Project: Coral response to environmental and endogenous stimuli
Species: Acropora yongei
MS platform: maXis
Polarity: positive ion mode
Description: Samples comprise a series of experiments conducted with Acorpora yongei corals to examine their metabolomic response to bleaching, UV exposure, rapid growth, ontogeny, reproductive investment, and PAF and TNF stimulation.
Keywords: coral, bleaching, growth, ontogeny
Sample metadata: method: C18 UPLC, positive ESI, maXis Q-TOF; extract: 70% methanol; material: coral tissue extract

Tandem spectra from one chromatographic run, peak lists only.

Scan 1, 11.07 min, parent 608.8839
118.0013	7
123.0413	9
132.9644	10
135.0067	26
137.0596	10
158.9635	8
197.9793	8
200.9531	100
201.9642	7
202.9525	9
226.9546	25
244.9777	7
252.9661	7
260.0578	7
265.9628	13
270.9760	30
271.9826	10
298.9108	9
323.1412	6
334.8617	11
334.8944	6
336.9295	23
358.1941	7
362.9243	8
363.1983	9
371.2297	7
378.9227	7
382.9584	11
383.1415	7
404.9023	8
409.1904	7
473.1883	9
473.2446	7
571.5259	7
574.3269	10
576.9100	6

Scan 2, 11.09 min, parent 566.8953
53.8925	6
132.9920	4
158.9662	59
161.0605	4
171.1418	7
200.9474	4
201.0461	6
204.9562	5
206.9440	7
226.9522	100
227.9577	5
228.9547	5
230.9343	5
283.2662	5
284.2954	4
294.9332	5
296.3291	6
296.9495	6
299.3033	7
301.2172	4
311.3029	4
323.1949	5
349.2078	6
359.2684	4
369.2347	7
395.0200	7
395.1663	5
410.2821	5
418.8847	4
421.2628	6
434.1987	4
564.4968	5
564.6465	12
564.6812	6
564.8467	6
565.3523	5

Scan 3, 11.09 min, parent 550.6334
106.9534	9
135.0067	10
151.1334	4
193.0477	10
195.0500	8
200.9558	6
209.0467	8
212.9097	7
218.9161	11
226.9536	8
254.2846	8
268.9649	5
270.9792	9
277.1367	9
297.0729	7
311.2972	5
313.1914	12
325.1406	6
333.9446	8
367.9051	7
413.2463	5
433.3324	6
461.4010	5
463.3224	5
479.3600	6
481.2602	7
491.3423	7
505.2514	6
511.3040	4
534.3279	7
535.9484	8
537.8022	5
547.4958	6
548.3484	6
548.6142	6
550.6276	100

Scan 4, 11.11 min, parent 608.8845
135.0004	5
145.9622	6
158.9688	5
167.0195	7
200.9529	100
203.0006	5
203.0686	5
209.0736	6
216.9153	4
226.9496	12
230.9281	6
248.9369	6
249.1536	5
265.9637	15
268.9586	5
268.9908	4
270.9835	12
298.9244	6
310.9223	4
330.8603	5
336.9306	12
362.9289	4
362.9706	5
380.8658	4
385.2634	4
404.9149	8
500.8321	5
575.2045	5
593.5964	4
602.8300	5
604.7323	4
605.3540	5
605.4225	5
606.3913	5
606.4709	5
607.3226	5

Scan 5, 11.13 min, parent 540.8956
129.9858	15
130.9912	12
132.9849	10
133.9943	12
134.0173	12
135.0020	50
136.0083	12
136.1104	15
158.9652	14
197.9650	10
200.9522	100
201.9541	15
202.9833	9
226.9513	38
235.1324	11
242.9568	17
253.0986	14
255.1989	18
266.9577	8
268.9644	11
270.9789	12
273.7837	14
295.1546	12
325.2799	10
330.8418	14
341.1542	11
361.8298	13
364.8608	10
375.2739	15
496.2857	9
536.8647	7
537.6143	22
538.3274	12
538.6177	26
538.7662	6
538.9140	10

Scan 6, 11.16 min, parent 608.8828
130.9960	9
132.9668	6
132.9875	6
135.0072	29
158.9653	18
160.9722	7
197.9742	8
200.9526	100
201.1501	6
201.9615	7
202.9923	7
226.9509	21
228.1995	11
243.0659	7
265.9679	9
266.9680	9
268.9376	11
270.9804	18
283.2563	7
291.1244	8
299.3137	8
326.9012	10
336.9281	42
352.3576	6
354.9399	6
364.2233	7
381.3170	9
404.9104	7
405.2669	8
471.4067	9
479.1598	11
500.2049	7
567.2808	7
569.3303	9
605.4281	8
606.4128	6

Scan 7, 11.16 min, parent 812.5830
108.0802	14
108.9467	10
134.0960	14
135.1023	10
150.1290	100
151.1320	45
202.9895	14
226.9500	43
270.9862	12
272.9715	14
286.9493	12
294.9365	11
318.9906	14
334.2903	14
378.9152	15
401.9393	13
404.9270	11
430.9030	13
472.9046	23
484.0119	11
498.9143	25
540.8981	23
540.9777	10
541.9064	15
542.8170	11
542.8772	11
542.9216	12
544.8729	10
569.4062	10
593.3837	11
608.8792	11
652.9177	12
676.8704	17
706.7850	17
745.7620	10
766.2706	15

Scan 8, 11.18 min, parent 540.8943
132.9852	15
135.0027	45
145.0047	14
158.9611	12
167.0737	13
186.7874	14
200.9541	100
201.0519	14
201.0998	5
201.1986	5
203.0575	14
203.8382	10
226.9515	30
227.9531	11
265.9577	11
268.9553	15
270.9809	19
271.0973	13
295.1587	8
326.1355	13
388.8503	12
397.2264	9
407.1360	8
437.1940	16
437.2273	8
468.2706	11
470.1847	14
475.0997	9
475.3990	17
537.3041	13
537.6134	20
538.6171	11
539.3774	10

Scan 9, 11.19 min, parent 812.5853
108.0835	9
135.1049	9
150.1278	100
150.1540	8
151.1278	9
158.9672	13
200.9624	11
226.9530	8
265.9661	8
266.9622	9
268.9618	10
270.9791	10
280.1999	8
325.2699	8
336.9284	23
362.9126	9
407.9597	9
412.9148	12
437.8642	9
448.9525	9
469.9218	12
472.9058	9
474.9423	15
498.8749	9
498.9105	11
514.8835	8
516.9131	8
540.8881	14
541.9131	8
567.8829	9
606.8932	8
608.8858	14
676.8558	10
703.8834	8
802.5707	9
810.7213	8

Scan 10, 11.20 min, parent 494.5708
113.0941	3
129.9819	3
134.0174	3
150.1343	3
150.9743	4
153.0624	3
158.9634	2
172.1116	3
184.1015	2
197.0897	2
211.0754	4
222.9031	2
226.9623	2
232.8586	2
242.2924	4
243.0749	3
249.1159	4
270.3164	3
271.3231	2
291.9770	3
300.8854	2
318.7858	2
330.8892	2
337.2145	2
357.1494	3
363.7984	2
381.8063	2
385.1891	3
404.2174	3
421.8712	3
422.2065	3
426.7947	3
452.5221	4
462.1233	2
492.5646	3
494.5659	100

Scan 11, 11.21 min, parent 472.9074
107.9704	7
121.0121	12
129.9933	7
132.9666	9
134.0313	9
135.0054	24
137.1271	5
139.0119	11
158.9626	6
160.9720	9
199.9723	7
200.9526	100
201.9556	12
205.1194	14
220.1425	12
226.9566	31
256.1251	14
265.9579	9
268.9647	10
270.9756	21
271.9857	10
330.1764	10
333.9553	9
363.1753	10
391.2906	7
403.1978	16
404.9219	7
413.2459	13
459.9056	7
464.8783	5
468.5500	6
470.3178	6
470.3826	12
470.4387	10
471.3519	18

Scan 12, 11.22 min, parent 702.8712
135.0066	7
140.9688	5
158.9673	19
160.9672	6
201.9588	7
202.9499	6
208.8985	7
226.9521	100
227.9601	8
228.9508	6
281.1703	7
289.1618	8
294.9438	14
295.9424	5
311.2963	10
353.2549	6
354.9026	5
362.9294	26
363.9292	7
375.9654	10
407.6866	6
412.2925	6
423.1483	6
430.9063	15
435.3320	7
437.8936	6
443.3577	6
472.9249	5
523.8275	7
531.2599	5
592.8558	6
626.9070	6
685.4731	6
699.5168	8
700.5192	5
701.3043	6

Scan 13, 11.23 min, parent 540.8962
135.0038	50
136.0040	8
158.9651	12
161.0127	10
169.0423	10
180.9587	8
197.9711	9
200.9524	100
202.9953	20
210.0477	5
226.9503	11
239.0800	7
266.9682	6
267.1178	4
269.8603	7
270.9776	16
279.1550	11
336.9330	9
340.3507	8
378.9077	6
389.8322	4
405.0789	7
441.2901	6
454.8374	5
537.6213	21
537.6920	8
538.3937	6
538.6159	16
539.3176	8

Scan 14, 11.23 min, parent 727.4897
107.9644	10
147.1213	11
153.0529	14
158.9628	23
198.9664	8
201.9503	9
216.9245	14
226.9510	23
265.9644	11
343.0325	9
344.8632	11
354.8952	11
355.1539	10
362.9388	16
364.9265	9
381.1307	11
389.0350	9
390.9962	11
409.1627	13
430.9086	12
433.3992	10
465.2139	9
469.9218	9
475.8941	9
489.9014	9
514.9064	12
636.9276	10
685.4298	34
685.6242	10
686.4357	33
687.5171	8
688.4515	10
696.6478	8
706.7432	11
725.4462	24
727.4790	100

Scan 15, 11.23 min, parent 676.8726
129.9867	14
135.0022	22
150.1322	12
158.9671	23
197.9851	10
200.9538	100
226.9537	40
227.9540	13
230.9255	12
265.9622	29
267.9837	13
268.9783	11
269.9322	10
270.9729	61
271.9862	14
296.3328	17
309.9003	11
310.0055	18
311.1453	13
311.9286	14
336.9270	65
337.9391	15
342.8888	11
364.2273	11
371.2609	10
378.9619	15
390.8781	12
404.9197	33
413.2872	17
448.9443	10
461.2091	11
473.9295	12
491.8018	12
516.9044	11
608.9103	17
642.4694	11

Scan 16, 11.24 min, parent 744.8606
152.9987	17
158.9677	29
200.9526	100
200.9843	13
203.0038	12
226.9507	14
265.9621	13
269.9616	12
270.9757	16
315.0082	14
326.8945	13
336.9287	53
337.9267	22
362.9182	16
379.8923	11
394.8859	14
404.9185	22
406.9556	11
430.7971	13
430.9041	12
459.3390	13
472.9030	57
498.9153	17
511.3540	16
518.9924	11
546.8541	12
567.2859	12
579.3224	11
583.8867	16
585.5036	12
601.4686	12
624.8458	13
661.8271	17
679.5356	13
741.6048	12
742.4919	14

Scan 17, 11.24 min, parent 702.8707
158.9651	10
176.0663	4
207.1017	5
226.9529	100
227.9612	9
228.9639	4
294.9446	22
302.9747	4
315.2343	5
327.0492	6
362.9296	28
364.9379	4
378.9232	7
381.3055	4
389.2666	4
411.1900	5
430.9128	7
431.9034	4
446.8973	4
447.3223	5
467.1045	4
475.2995	5
488.8844	6
509.2904	6
521.8344	4
559.8919	4
566.1962	4
570.8655	4
579.3511	4
668.3246	4
681.5396	5
687.4805	4
693.2900	5
699.3691	4
700.5311	5
701.1251	4

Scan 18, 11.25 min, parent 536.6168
129.9893	12
130.9938	8
135.0009	6
137.0621	5
148.9907	9
155.1553	6
158.9687	8
185.8964	5
197.9786	8
200.9609	5
211.0382	7
213.2034	7
222.1257	8
226.9514	12
230.9376	7
265.9605	6
280.0868	6
283.2799	7
298.9146	6
309.1116	5
318.7989	5
326.8261	5
329.1942	5
349.1673	5
370.8813	5
382.3127	6
408.7884	6
415.3815	8
424.7054	5
492.8792	6
494.3471	5
495.2546	5
500.7884	6
507.0697	5
533.3720	7
536.6119	100

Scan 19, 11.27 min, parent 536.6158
123.0060	8
129.9892	10
135.0044	13
145.0261	8
158.9644	16
160.9695	9
175.9552	6
193.9619	7
197.9751	16
198.9970	4
200.9483	9
200.9698	7
226.9467	10
254.9068	6
265.9626	13
268.8473	4
274.1826	8
287.9646	8
296.1542	5
301.2170	10
331.1898	5
335.8127	7
363.7892	13
366.8559	6
366.8903	5
381.8105	5
406.9108	4
409.7756	4
427.7945	7
490.5395	5
503.2848	6
532.3376	6
533.1736	6
533.8815	5
534.3276	7
536.6108	100

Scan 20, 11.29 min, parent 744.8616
135.0039	28
193.0983	17
200.9525	87
201.9644	16
207.1045	20
226.9525	57
242.9418	17
265.9628	37
269.9941	15
270.9842	65
272.9748	17
294.9297	16
336.9284	100
337.9294	16
338.9585	14
338.9845	16
346.8727	14
362.9225	30
363.2971	17
401.9205	17
404.9231	65
406.9554	23
433.3616	15
435.2944	14
472.9026	17
481.1571	14
520.9843	17
537.1519	18
540.8898	16
601.5756	17
692.8757	16
701.3407	17
734.4465	20
739.7795	14
741.4891	24
742.4931	22

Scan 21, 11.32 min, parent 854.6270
108.9510	5
133.0932	6
135.0024	6
135.1076	7
150.1299	100
151.1328	10
158.9723	5
175.9581	6
200.9533	5
226.9533	17
244.9781	5
250.9510	5
270.9763	5
294.9402	5
309.9950	6
354.8915	7
362.9313	5
375.9424	5
378.9066	5
404.9359	5
413.2630	5
423.1730	6
430.9170	9
446.9035	7
447.9343	6
463.8929	5
467.9093	6
468.8569	5
491.2327	5
600.9271	5
621.8101	7
621.9838	5
650.8679	8
693.8459	5
718.8630	5
735.8016	5

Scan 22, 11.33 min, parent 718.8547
108.9510	16
135.0045	20
158.9664	20
200.9520	18
216.9274	14
226.9575	50
227.9627	15
242.9311	18
243.9430	32
244.9785	31
267.7590	14
270.9799	29
271.9928	14
307.9486	14
310.9284	29
312.9665	14
336.9312	16
338.3491	15
352.9260	13
362.9305	41
375.9455	14
378.9161	16
380.9513	18
396.9135	15
446.9016	15
450.8567	14
469.9176	15
484.8402	19
512.0475	18
528.8729	14
567.9308	14
636.1645	14
715.3989	17
715.5334	21
716.5571	100
716.6183	14

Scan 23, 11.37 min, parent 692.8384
129.9868	21
135.0023	16
158.9652	17
200.9500	29
202.9547	14
216.9239	35
217.9457	17
226.7919	15
226.9511	100
227.9653	14
265.9482	14
268.9457	19
270.9788	15
285.0009	16
285.9222	29
286.9674	14
293.9396	16
294.9369	17
321.3055	19
336.9274	21
349.9376	16
352.9054	28
353.1017	15
362.9259	15
400.8922	14
406.9437	17
415.1910	14
420.8631	17
421.9008	15
450.9749	19
566.8729	19
608.9006	20
622.4951	19
677.3328	19
689.4173	19
690.6936	15

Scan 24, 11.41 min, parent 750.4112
100.9583	17
135.0057	15
136.1156	15
158.9639	20
200.9564	36
203.9636	16
219.0933	13
226.9457	13
270.9734	29
278.8927	15
304.9806	15
307.1531	20
317.2200	15
334.9463	13
336.9123	17
345.9177	13
368.8838	14
392.9509	13
415.2847	13
433.4411	17
464.2149	16
474.9314	16
476.9502	14
480.2373	14
482.9232	17
525.9848	13
554.9637	15
589.1940	13
619.4953	21
679.9308	18
685.4191	17
709.3831	100
710.3856	77
711.3828	55
712.3824	47
748.5812	26

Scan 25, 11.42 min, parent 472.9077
129.9914	11
133.9856	10
134.0202	12
135.0064	48
158.9814	16
172.1199	11
200.9546	100
201.2442	4
219.1139	13
234.9350	10
237.1150	14
243.0229	10
265.9668	8
268.9525	12
270.9778	33
287.0948	12
302.2169	13
336.9269	8
338.9647	11
359.1410	10
403.2550	12
429.2211	13
435.2578	9
446.9020	7
447.2639	5
470.2805	9
470.3193	10
471.2174	4
471.2736	7
471.3277	25
471.3765	9

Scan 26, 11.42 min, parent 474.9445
135.0037	100
136.0089	13
158.9651	24
200.9553	30
203.0636	10
266.1692	11
270.9753	15
273.1332	9
273.1726	9
326.1577	12
337.2155	7
374.2391	8
386.1752	13
387.2240	10
393.1798	4
406.0493	7
415.2725	17
427.2690	7
457.4733	4
472.2981	10
472.3586	11
473.2587	9
473.3340	14
473.4131	16

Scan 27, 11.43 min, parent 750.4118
123.0482	9
135.0019	23
158.9650	20
215.1025	11
226.9501	49
234.9228	12
242.9206	12
270.9809	29
271.0087	9
271.9849	9
298.0211	12
342.8744	9
352.9001	15
362.9315	9
366.9332	9
389.2710	13
394.8745	9
402.0330	12
411.1986	9
439.1610	9
500.8514	11
550.8737	9
583.9163	10
598.8539	10
618.8169	10
683.4954	13
693.3591	10
704.5448	12
708.3639	10
709.3834	100
710.3819	42
710.6274	10
711.3812	80
711.5759	10
712.3860	43
728.2478	9

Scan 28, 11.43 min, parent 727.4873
129.9914	16
134.0985	19
135.0059	20
140.9619	20
158.9581	16
158.9722	16
226.9537	35
227.9545	25
231.9249	18
237.1119	18
242.9268	16
265.9745	22
270.9722	22
277.0678	15
286.9734	17
295.9359	20
320.9527	15
336.9379	18
407.2613	14
417.9250	15
422.9565	17
434.8883	18
446.2880	19
458.2483	22
554.8090	21
556.0238	18
582.8876	16
597.2792	15
599.8842	16
608.8962	19
685.4285	52
685.5677	16
686.4429	23
687.4504	17
725.4417	16
727.4871	100

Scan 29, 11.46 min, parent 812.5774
108.0865	9
150.1300	100
151.1343	33
158.9713	13
195.1533	10
200.9531	27
226.9539	28
227.9594	13
236.9832	9
242.9174	9
265.9557	12
268.9394	12
270.9821	23
294.9419	16
336.9256	20
338.9243	14
362.9311	11
378.9119	12
401.9302	10
402.9671	16
403.0630	9
404.9107	29
404.9208	15
406.9655	11
418.9507	10
472.9010	17
538.9114	10
540.8852	10
566.9262	10
582.8970	12
718.8420	9
763.5692	10
770.5251	9
809.4286	25
810.4479	19
810.6488	9

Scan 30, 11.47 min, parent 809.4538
90.9798	14
135.0038	34
135.1098	15
145.9626	13
150.1286	100
158.9676	10
200.9533	24
226.9546	15
265.9577	19
286.8755	10
294.9555	13
334.9498	10
336.9313	17
354.9067	13
362.3803	13
362.9200	21
396.8978	9
401.8813	11
401.9285	17
402.9352	11
404.9162	19
407.8759	12
414.8223	13
447.8995	10
450.9541	10
467.9483	11
469.9158	13
472.9180	12
514.9430	11
521.9213	10
559.1910	9
653.8547	12
660.7785	10
711.3807	11
807.6711	9
809.4453	29

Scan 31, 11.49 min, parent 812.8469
120.0837	10
150.1284	100
151.1300	21
158.9677	18
216.9214	7
226.9504	17
227.9501	8
265.9804	8
269.2458	11
309.9948	8
336.9297	16
398.8344	8
402.9386	8
404.9215	12
406.9590	9
412.8420	9
430.9079	11
472.9069	21
473.0454	11
474.9449	10
476.9928	8
516.9402	8
517.1982	8
540.8868	11
542.9285	14
570.8746	8
582.8817	9
583.8431	8
610.8561	9
626.8419	9
676.8661	8
718.8143	8
725.3010	8
747.5620	9
810.1660	8
810.4480	12

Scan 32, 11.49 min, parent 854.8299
134.0969	7
135.1086	8
136.1107	6
150.1300	100
151.1339	16
158.9686	7
197.9710	6
216.9302	7
226.9511	20
228.9608	6
270.9755	11
294.9365	6
310.9275	6
311.9294	8
336.9175	8
375.9382	6
376.8571	5
379.9131	10
381.9584	6
446.9001	13
448.9456	8
464.8574	6
465.9007	7
511.9147	7
514.8900	9
515.8997	6
516.9327	7
517.1846	8
535.2486	6
616.5702	7
663.8608	6
738.8325	5
760.8483	6
761.8258	8
832.7818	7
851.7199	9

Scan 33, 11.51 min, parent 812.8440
135.0055	6
135.1046	8
149.1097	6
150.1286	100
151.1247	6
158.9691	6
184.0774	6
200.9483	6
226.9503	23
265.9590	7
268.9469	7
270.9788	13
294.9413	7
333.9739	6
336.9270	21
352.9070	6
362.9286	7
363.9385	7
401.9187	7
404.9169	23
406.9643	6
407.9517	8
409.0739	6
426.1501	6
430.8996	7
448.9019	6
472.9096	11
473.9076	6
540.9017	7
584.8967	6
608.8878	7
647.8678	6
683.1665	6
747.5023	6
809.4595	6
809.6055	6

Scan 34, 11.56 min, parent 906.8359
158.9664	16
226.9544	100
229.9650	16
244.2685	14
268.9622	11
270.9830	16
281.1038	11
286.1109	11
294.9442	26
329.2414	11
341.1555	13
362.9253	84
363.9390	13
394.2379	19
395.1394	13
420.8774	16
420.9082	11
430.9176	86
431.9167	11
492.9724	16
498.8969	53
499.9208	11
500.9092	10
522.8400	10
528.8777	13
549.4871	11
556.5305	10
566.8851	54
597.8141	10
635.8787	20
652.9084	13
681.1349	15
742.7443	14
769.5696	11
769.6745	11
845.6799	15

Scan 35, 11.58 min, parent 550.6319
124.0478	13
135.0024	13
170.9986	11
193.0495	23
194.0451	15
200.9518	8
202.1226	13
208.9442	17
209.0564	7
210.8992	17
211.0842	12
225.0387	11
226.9565	8
251.1209	14
278.8887	13
281.3001	10
293.1447	10
296.3392	14
307.1175	10
362.9214	8
363.2020	10
405.0583	9
483.4338	7
501.3268	7
503.2625	10
547.4771	5
547.8031	11
548.3389	11
550.6277	100

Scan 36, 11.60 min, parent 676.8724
125.0249	11
135.0049	24
149.0463	13
158.9609	16
197.9736	11
200.9538	100
226.9517	33
265.9654	9
267.0068	12
270.9771	41
271.9693	11
298.9004	9
310.9307	8
325.1691	10
325.2839	10
333.9444	13
336.9247	51
357.1513	9
362.9210	11
367.3249	9
401.9241	8
404.9172	9
405.0982	9
405.9118	11
409.2183	8
412.8213	12
420.8949	9
443.2899	8
446.9260	10
475.0818	8
480.8074	10
515.9040	11
516.8809	9
572.3395	8
656.2418	8
673.5055	18

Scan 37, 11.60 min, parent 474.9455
134.8921	12
135.0041	90
158.9659	18
200.9546	100
201.9556	14
211.1014	8
226.9500	13
254.1004	14
268.9713	16
270.9769	33
276.9245	12
320.1857	8
337.0209	9
337.2328	10
344.2604	11
387.2464	11
410.9836	9
414.2702	8
457.3272	16
472.3212	16
473.1707	19
473.2893	14
473.3480	11
473.3915	9

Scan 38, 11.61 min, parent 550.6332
135.0030	12
150.1344	11
151.1382	16
193.0677	14
209.0563	10
210.0502	15
211.0465	15
211.0667	18
212.0683	17
219.0632	17
226.9530	11
234.9197	11
239.9698	13
273.1817	22
278.1579	14
278.8952	20
279.1479	12
286.9861	15
295.1310	12
295.1652	12
301.1444	11
309.2835	10
315.2938	14
322.8406	16
330.2524	15
336.9223	16
364.8878	14
415.3443	14
461.3408	15
466.3470	14
481.2079	18
519.7715	16
530.8554	15
534.6128	10
548.3527	15
550.6251	100

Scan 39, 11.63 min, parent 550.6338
129.9890	12
134.1144	11
136.0829	14
179.0682	11
208.9042	7
209.0538	12
210.0419	15
234.9286	8
242.0029	10
270.9745	10
277.1568	8
279.1582	10
281.0101	7
298.9042	13
300.9308	15
313.1806	9
331.0056	15
334.1667	8
389.2547	8
391.2007	16
413.2749	8
419.3740	7
425.2756	9
427.2931	15
436.2625	12
441.3067	10
442.2018	10
443.3702	10
462.3252	10
467.3238	10
480.5245	7
547.3007	12
547.4590	11
547.9015	7
548.3162	7
550.6271	100

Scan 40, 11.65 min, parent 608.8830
129.9932	9
130.1634	14
132.9826	11
135.0043	22
145.9621	9
158.9625	13
200.9512	100
200.9809	7
226.9507	28
227.9556	7
265.9626	9
266.1130	11
266.9708	8
267.0586	9
268.9466	10
270.9759	19
281.0494	7
294.9428	12
301.0544	8
336.9276	19
375.0581	8
400.1741	7
402.2989	8
406.9586	7
415.0357	8
431.8251	9
447.0602	7
509.2577	8
515.9036	9
532.8698	8
565.4562	9
569.4099	8
605.4465	14
605.8629	8
606.3234	7
606.3822	11
